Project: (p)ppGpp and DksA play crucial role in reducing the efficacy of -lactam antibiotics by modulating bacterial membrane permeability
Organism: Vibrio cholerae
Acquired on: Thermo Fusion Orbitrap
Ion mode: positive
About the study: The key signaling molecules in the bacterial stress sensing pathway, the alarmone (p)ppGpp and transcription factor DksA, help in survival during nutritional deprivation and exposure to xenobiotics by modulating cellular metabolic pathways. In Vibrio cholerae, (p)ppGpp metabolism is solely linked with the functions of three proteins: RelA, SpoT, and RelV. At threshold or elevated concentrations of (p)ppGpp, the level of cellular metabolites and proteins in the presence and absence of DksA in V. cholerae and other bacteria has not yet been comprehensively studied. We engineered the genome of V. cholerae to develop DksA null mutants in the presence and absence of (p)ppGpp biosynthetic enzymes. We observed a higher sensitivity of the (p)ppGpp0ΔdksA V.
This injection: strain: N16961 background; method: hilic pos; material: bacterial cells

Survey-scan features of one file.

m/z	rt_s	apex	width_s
198.8760	587	6.6e3	11
107.0856	587	6.3e3	35
520.6294	588	6.7e3	190
484.5558	588	6.4e3	18
358.7120	590	5.9e3	18
336.7878	592	6.6e3	140
384.6964	594	1.9e4	398
228.8130	594	5.8e3	12
310.7639	595	2.0e4	453
175.1329	595	1.5e4	199
314.7876	599	1.4e4	160
188.1758	599	1.1e4	112
334.3034	599	8.2e3	312
216.2264	601	6.1e3	18
558.5853	604	5.6e3	92
382.6989	606	1.7e4	183
234.8914	608	5.8e3	32
360.7170	610	9.7e3	329
73.0649	613	6.8e3	82
287.7799	615	6.5e3	178
137.1074	615	5.9e3	96
596.7032	617	5.7e3	82
532.5616	617	5.6e3	32
191.1278	617	5.6e3	14
372.7462	618	1.1e4	318
414.6181	618	5.8e3	76
218.8660	618	5.6e3	51
236.8314	620	9.7e3	71
388.3422	620	6.2e3	53
572.6771	622	7.9e3	297
87.0442	622	5.9e3	124
306.2639	624	6.9e3	121
608.6354	624	6.8e3	37
306.7400	624	6.3e3	137
308.7720	626	1.0e4	220
178.8734	627	5.8e4	472
312.7615	627	7.1e3	234
252.9188	627	5.9e3	53
106.0864	627	5.9e3	20
611.1847	627	5.8e3	114
